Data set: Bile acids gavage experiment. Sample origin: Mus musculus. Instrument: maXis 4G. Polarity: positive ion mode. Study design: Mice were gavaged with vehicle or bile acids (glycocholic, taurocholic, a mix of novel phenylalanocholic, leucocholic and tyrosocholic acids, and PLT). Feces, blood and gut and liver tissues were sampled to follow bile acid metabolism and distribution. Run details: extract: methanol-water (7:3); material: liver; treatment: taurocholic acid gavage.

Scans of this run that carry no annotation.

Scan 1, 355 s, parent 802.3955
(559.272, 8%); (556.302, 10%); (553.295, 6%); (459.208, 7%); (458.843, 6%); (448.071, 6%); (432.053, 6%); (431.104, 6%); (365.123, 7%); (338.273, 16%); (337.273, 100%); (325.121, 5%); (317.100, 6%); (288.249, 7%); (241.140, 6%); (230.091, 7%); (220.040, 18%); (135.007, 10%)

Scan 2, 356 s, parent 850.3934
(848.394, 6%); (833.383, 5%); (815.368, 7%); (814.383, 8%); (807.998, 15%); (796.369, 12%); (706.313, 5%); (652.326, 6%); (604.284, 13%); (489.110, 8%); (488.112, 8%); (452.092, 5%); (450.127, 5%); (448.127, 11%); (431.115, 6%); (430.104, 21%); (430.062, 6%); (412.099, 15%); (386.270, 22%); (385.272, 100%); (368.152, 17%); (352.080, 9%); (351.148, 6%); (350.131, 7%); (332.134, 8%); (326.060, 7%); (286.072, 6%); (220.039, 16%)

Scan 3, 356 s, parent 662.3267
(579.293, 7%); (578.286, 20%); (561.286, 6%); (560.280, 16%); (455.212, 7%); (361.264, 6%); (360.261, 22%); (359.256, 71%); (294.072, 18%); (276.066, 6%); (220.034, 13%); (206.102, 16%); (201.164, 12%); (189.096, 9%); (188.092, 100%); (170.085, 14%); (152.072, 31%); (141.076, 6%); (140.073, 24%); (133.102, 5%); (129.057, 5%); (124.082, 7%); (122.064, 19%); (121.103, 7%); (119.088, 5%); (105.075, 6%); (95.091, 7%); (94.071, 5%)

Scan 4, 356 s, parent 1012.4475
(1012.450, 25%); (1010.435, 9%); (996.429, 5%); (994.427, 7%); (977.416, 4%); (976.445, 8%); (850.408, 7%); (832.403, 6%); (814.381, 12%); (689.345, 9%); (688.345, 8%); (670.336, 10%); (653.319, 10%); (652.322, 26%); (635.308, 8%); (634.311, 25%); (606.307, 12%); (605.306, 37%); (604.300, 100%); (586.302, 7%); (527.285, 5%); (526.287, 21%); (512.197, 4%); (385.270, 24%); (206.099, 5%); (170.085, 6%); (152.073, 17%); (140.074, 5%)

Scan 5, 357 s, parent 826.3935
(790.393, 3%); (664.351, 4%); (628.347, 3%); (628.314, 5%); (581.294, 4%); (580.300, 18%); (578.284, 3%); (502.293, 3%); (488.114, 3%); (466.137, 3%); (448.116, 7%); (430.104, 8%); (412.099, 3%); (363.279, 7%); (362.274, 20%); (361.272, 100%); (352.074, 3%); (350.149, 4%); (286.065, 5%); (268.061, 9%); (250.047, 5%); (220.037, 27%); (203.178, 14%); (152.070, 7%); (142.032, 3%); (140.072, 4%); (133.105, 6%); (106.073, 5%)

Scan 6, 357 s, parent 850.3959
(850.404, 7%); (848.393, 6%); (832.385, 9%); (814.376, 8%); (809.011, 8%); (807.991, 17%); (797.395, 8%); (796.377, 12%); (736.340, 7%); (604.301, 13%); (488.116, 15%); (470.103, 9%); (449.114, 6%); (448.119, 23%); (430.111, 27%); (412.101, 14%); (386.274, 49%); (385.272, 100%); (385.229, 12%); (368.152, 7%); (352.079, 13%); (350.141, 7%); (286.070, 8%); (271.108, 7%); (250.041, 10%); (220.034, 18%); (152.074, 7%); (131.089, 12%)

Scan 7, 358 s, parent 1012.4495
(1012.449, 18%); (994.438, 9%); (977.427, 5%); (976.425, 6%); (851.401, 9%); (850.399, 8%); (832.385, 5%); (814.378, 7%); (688.341, 12%); (671.341, 10%); (670.330, 10%); (653.326, 7%); (652.327, 19%); (635.317, 11%); (634.312, 24%); (606.312, 6%); (605.302, 31%); (604.305, 100%); (586.290, 10%); (526.298, 21%); (512.201, 5%); (386.269, 9%); (385.272, 37%); (250.045, 5%); (188.092, 12%); (170.082, 12%); (152.073, 21%); (140.073, 10%)

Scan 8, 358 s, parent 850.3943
(848.401, 3%); (814.383, 2%); (808.018, 9%); (634.328, 2%); (605.304, 3%); (604.295, 8%); (488.106, 6%); (470.109, 2%); (466.131, 3%); (448.121, 6%); (431.113, 2%); (430.108, 11%); (412.094, 2%); (387.279, 4%); (386.273, 23%); (385.271, 100%); (385.217, 4%); (368.163, 3%); (352.082, 3%); (350.148, 8%); (332.127, 2%); (286.064, 4%); (268.053, 4%); (250.045, 5%); (221.038, 3%); (220.039, 22%); (188.088, 2%); (152.067, 2%)

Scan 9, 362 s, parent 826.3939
(791.403, 7%); (790.371, 12%); (772.368, 5%); (712.343, 6%); (664.336, 6%); (646.350, 6%); (628.336, 22%); (610.317, 29%); (592.298, 9%); (582.315, 13%); (581.300, 41%); (580.303, 97%); (564.313, 10%); (563.297, 7%); (562.284, 20%); (437.191, 9%); (430.104, 8%); (368.154, 17%); (362.284, 11%); (361.273, 100%); (350.145, 21%); (294.074, 6%); (220.037, 25%); (203.184, 7%); (188.092, 15%); (184.079, 7%); (152.072, 35%); (140.073, 13%)

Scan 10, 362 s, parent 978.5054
(710.265, 1%); (567.329, 2%); (566.311, 6%); (565.304, 20%); (564.304, 100%); (540.314, 2%); (506.232, 6%); (505.230, 18%); (505.137, 1%); (491.305, 1%); (474.315, 1%); (438.198, 2%); (437.180, 2%); (361.262, 2%); (217.141, 1%); (203.011, 1%); (197.138, 1%); (184.076, 2%); (146.982, 3%); (135.003, 1%)

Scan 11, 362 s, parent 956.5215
(565.312, 5%); (564.303, 4%); (544.325, 3%); (543.331, 20%); (542.324, 64%); (541.315, 9%); (541.257, 2%); (540.303, 39%); (524.306, 2%); (518.325, 2%); (494.998, 2%); (482.244, 4%); (481.237, 6%); (376.176, 2%); (359.258, 3%); (265.096, 2%); (211.139, 2%); (185.076, 2%); (184.075, 100%); (174.060, 2%); (146.985, 2%); (130.065, 2%); (120.084, 2%); (104.055, 2%)

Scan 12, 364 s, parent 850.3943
(832.383, 6%); (814.371, 11%); (796.375, 7%); (652.326, 16%); (634.312, 22%); (606.309, 6%); (605.304, 41%); (604.303, 100%); (587.292, 9%); (586.289, 20%); (540.305, 6%); (438.193, 7%); (437.190, 34%); (430.107, 9%); (386.276, 22%); (385.271, 77%); (368.150, 10%); (351.149, 6%); (350.144, 17%); (332.132, 6%); (294.072, 6%); (272.104, 6%); (220.036, 13%); (206.103, 8%); (188.092, 13%); (170.085, 10%); (152.073, 22%); (140.074, 12%)

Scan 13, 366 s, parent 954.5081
(831.442, 5%); (565.300, 4%); (564.310, 16%); (557.943, 4%); (544.341, 4%); (543.337, 7%); (542.318, 29%); (541.313, 12%); (540.305, 100%); (518.329, 8%); (516.298, 10%); (481.233, 17%); (437.193, 4%); (184.074, 14%); (120.081, 5%); (104.111, 38%); (86.100, 4%)

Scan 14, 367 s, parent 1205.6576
(1205.672, 2%); (764.378, 1%); (710.344, 1%); (689.337, 2%); (664.345, 5%); (565.297, 3%); (565.238, 2%); (564.304, 10%); (544.327, 7%); (543.325, 34%); (542.324, 100%); (541.302, 3%); (540.308, 8%); (524.301, 2%); (519.326, 10%); (518.322, 17%); (518.273, 2%); (516.300, 3%); (506.242, 1%); (506.208, 1%); (505.239, 2%); (494.317, 3%); (362.234, 2%); (304.082, 2%); (184.075, 9%); (105.115, 3%); (104.110, 5%); (86.099, 2%)

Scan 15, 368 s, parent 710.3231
(710.323, 16%); (708.312, 4%); (588.263, 3%); (548.274, 4%); (546.242, 4%); (506.239, 5%); (505.229, 19%); (487.241, 3%); (407.258, 6%); (386.273, 4%); (385.275, 14%); (362.268, 3%); (361.273, 14%); (328.065, 6%); (327.059, 7%); (326.059, 100%); (309.055, 3%); (308.050, 12%); (291.032, 3%); (290.040, 34%); (289.995, 3%); (228.087, 8%); (214.067, 3%); (206.017, 25%); (203.174, 3%); (184.071, 5%); (164.008, 6%); (120.968, 5%)

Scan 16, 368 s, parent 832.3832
(814.370, 10%); (797.355, 6%); (796.370, 8%); (796.335, 8%); (652.335, 8%); (605.322, 13%); (604.304, 24%); (564.301, 6%); (540.307, 9%); (518.320, 8%); (516.300, 13%); (430.108, 22%); (412.086, 10%); (394.091, 6%); (387.272, 8%); (386.267, 16%); (385.273, 100%); (363.285, 10%); (350.111, 10%); (332.137, 16%); (314.122, 10%); (297.114, 8%); (296.117, 7%); (286.074, 12%); (220.034, 19%); (184.076, 8%); (152.074, 12%); (104.113, 16%)

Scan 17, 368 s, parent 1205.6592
(665.303, 3%); (664.347, 8%); (646.344, 4%); (564.306, 14%); (564.262, 5%); (544.320, 5%); (543.329, 19%); (542.328, 65%); (541.308, 7%); (540.299, 20%); (520.316, 10%); (519.325, 31%); (518.320, 100%); (518.245, 3%); (516.301, 6%); (350.148, 4%); (270.085, 3%); (184.074, 14%); (104.108, 9%)

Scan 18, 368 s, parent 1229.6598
(1227.277, 4%); (688.339, 7%); (566.305, 4%); (565.303, 10%); (564.296, 18%); (544.333, 7%); (543.324, 45%); (542.320, 100%); (541.303, 13%); (540.303, 24%); (516.309, 4%); (387.281, 4%); (206.015, 4%); (184.075, 4%); (104.111, 18%)

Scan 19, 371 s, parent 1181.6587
(1179.656, 2%); (664.351, 1%); (604.315, 1%); (542.335, 3%); (519.328, 4%); (518.317, 7%); (517.309, 7%); (516.303, 26%); (496.331, 5%); (495.327, 27%); (494.323, 100%); (476.317, 1%); (457.231, 2%); (184.073, 6%)

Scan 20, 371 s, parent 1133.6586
(564.308, 5%); (522.215, 5%); (517.335, 5%); (517.297, 12%); (516.300, 31%); (496.324, 8%); (495.327, 29%); (494.325, 100%); (494.222, 6%); (457.243, 6%); (454.231, 5%); (184.072, 5%); (104.109, 5%)

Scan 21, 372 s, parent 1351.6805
(1351.677, 4%); (711.328, 2%); (710.326, 7%); (690.350, 8%); (689.345, 36%); (688.343, 88%); (687.326, 8%); (686.327, 19%); (671.333, 4%); (670.326, 6%); (666.352, 9%); (666.303, 2%); (665.349, 34%); (664.344, 100%); (664.263, 2%); (662.330, 3%); (653.340, 4%); (652.313, 6%); (647.333, 2%); (646.323, 8%); (629.333, 4%); (628.313, 5%); (604.291, 4%); (580.304, 3%); (517.307, 4%); (516.316, 2%); (304.079, 5%); (224.113, 3%)

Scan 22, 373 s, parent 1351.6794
(1351.694, 4%); (732.315, 3%); (710.333, 15%); (691.365, 4%); (690.344, 6%); (690.298, 4%); (689.350, 35%); (688.349, 85%); (687.331, 9%); (686.324, 32%); (684.331, 3%); (670.340, 7%); (666.340, 5%); (665.346, 13%); (664.346, 100%); (662.330, 9%); (652.310, 4%); (646.332, 3%); (616.341, 3%); (604.302, 6%); (580.289, 7%); (517.273, 4%); (516.295, 4%); (495.336, 3%); (463.199, 3%); (361.264, 3%); (232.095, 3%); (104.109, 5%)

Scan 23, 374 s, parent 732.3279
(570.268, 5%); (516.301, 5%); (509.206, 7%); (481.239, 5%); (457.229, 6%); (387.276, 4%); (386.276, 31%); (385.272, 100%); (383.260, 4%); (370.053, 7%); (352.048, 4%); (330.056, 3%); (264.031, 6%); (232.082, 14%); (215.079, 5%); (214.071, 32%); (196.062, 10%); (192.066, 8%); (178.051, 5%); (166.053, 26%); (161.100, 5%); (159.121, 4%); (159.079, 3%); (135.083, 3%); (133.103, 4%); (121.100, 7%); (119.091, 5%); (105.078, 5%)

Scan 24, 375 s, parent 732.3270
(730.324, 6%); (612.281, 5%); (571.252, 4%); (570.273, 12%); (517.322, 4%); (509.210, 9%); (481.240, 4%); (387.285, 7%); (386.281, 32%); (385.277, 100%); (371.056, 4%); (370.050, 13%); (272.075, 5%); (264.032, 5%); (232.086, 12%); (214.076, 48%); (196.060, 25%); (188.097, 5%); (185.135, 8%); (184.062, 10%); (170.086, 9%); (167.054, 5%); (166.055, 24%); (150.061, 5%); (140.075, 4%); (120.053, 4%); (119.095, 4%); (107.091, 5%)

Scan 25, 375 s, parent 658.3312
(604.306, 9%); (546.189, 4%); (497.195, 13%); (481.234, 5%); (457.224, 9%); (386.279, 21%); (385.271, 100%); (361.271, 4%); (339.132, 4%); (294.068, 7%); (257.025, 4%); (252.197, 4%); (221.080, 4%); (220.037, 21%); (199.142, 4%); (176.094, 15%); (171.129, 4%); (158.086, 20%); (157.101, 6%); (143.086, 4%); (134.064, 5%); (131.091, 10%); (122.058, 6%); (121.102, 4%); (110.110, 4%); (107.089, 9%); (105.077, 5%); (98.989, 4%)

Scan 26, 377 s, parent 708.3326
(674.289, 7%); (624.298, 14%); (590.290, 11%); (548.274, 7%); (506.233, 16%); (505.231, 55%); (487.220, 20%); (483.242, 16%); (362.273, 23%); (361.275, 100%); (290.039, 9%); (264.029, 10%); (260.055, 10%); (233.095, 11%); (228.085, 24%); (214.073, 49%); (213.176, 7%); (203.182, 21%); (196.063, 46%); (184.064, 13%); (166.050, 65%); (152.076, 8%); (149.094, 8%); (142.052, 7%); (135.045, 8%); (119.086, 9%); (105.073, 7%); (79.062, 7%)

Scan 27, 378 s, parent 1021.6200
(590.335, 4%); (568.316, 3%); (566.335, 7%); (546.362, 3%); (545.349, 4%); (544.337, 12%); (542.329, 6%); (535.429, 2%); (522.343, 4%); (521.339, 22%); (520.338, 57%); (504.299, 4%); (502.318, 3%); (494.333, 4%); (484.241, 4%); (483.320, 2%); (482.329, 5%); (445.194, 2%); (186.079, 3%); (185.076, 6%); (184.075, 100%); (104.111, 4%)

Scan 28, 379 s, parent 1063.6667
(1063.675, 33%); (1061.640, 4%); (590.321, 3%); (569.343, 3%); (568.337, 7%); (567.320, 1%); (566.322, 3%); (558.362, 2%); (546.342, 5%); (545.344, 19%); (544.337, 67%); (544.263, 2%); (543.326, 2%); (542.324, 8%); (526.322, 2%); (522.344, 6%); (521.342, 20%); (520.338, 78%); (518.321, 1%); (502.325, 2%); (495.328, 2%); (494.319, 5%); (198.088, 2%); (185.077, 8%); (184.074, 100%); (104.110, 1%)

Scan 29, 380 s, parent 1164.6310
(688.336, 2%); (664.329, 2%); (638.332, 1%); (616.338, 5%); (591.322, 6%); (590.323, 14%); (569.342, 3%); (568.343, 11%); (567.331, 2%); (566.316, 9%); (547.276, 2%); (546.342, 7%); (546.286, 5%); (545.340, 38%); (544.339, 100%); (543.326, 3%); (542.317, 19%); (542.272, 2%); (528.269, 2%); (526.333, 4%); (521.338, 4%); (520.343, 4%); (483.242, 3%); (361.273, 10%); (260.052, 2%); (204.090, 2%); (185.080, 7%); (184.074, 66%)

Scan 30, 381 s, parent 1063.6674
(1063.681, 26%); (1061.653, 6%); (591.321, 2%); (590.314, 7%); (568.342, 3%); (566.320, 14%); (558.362, 2%); (549.284, 2%); (548.273, 2%); (546.351, 4%); (545.346, 17%); (544.337, 45%); (544.232, 2%); (543.326, 13%); (542.323, 65%); (534.357, 2%); (522.344, 5%); (521.343, 23%); (520.338, 100%); (520.279, 3%); (502.310, 3%); (494.325, 3%); (484.252, 4%); (483.248, 5%); (198.083, 2%); (185.078, 6%); (184.074, 81%); (104.111, 11%)
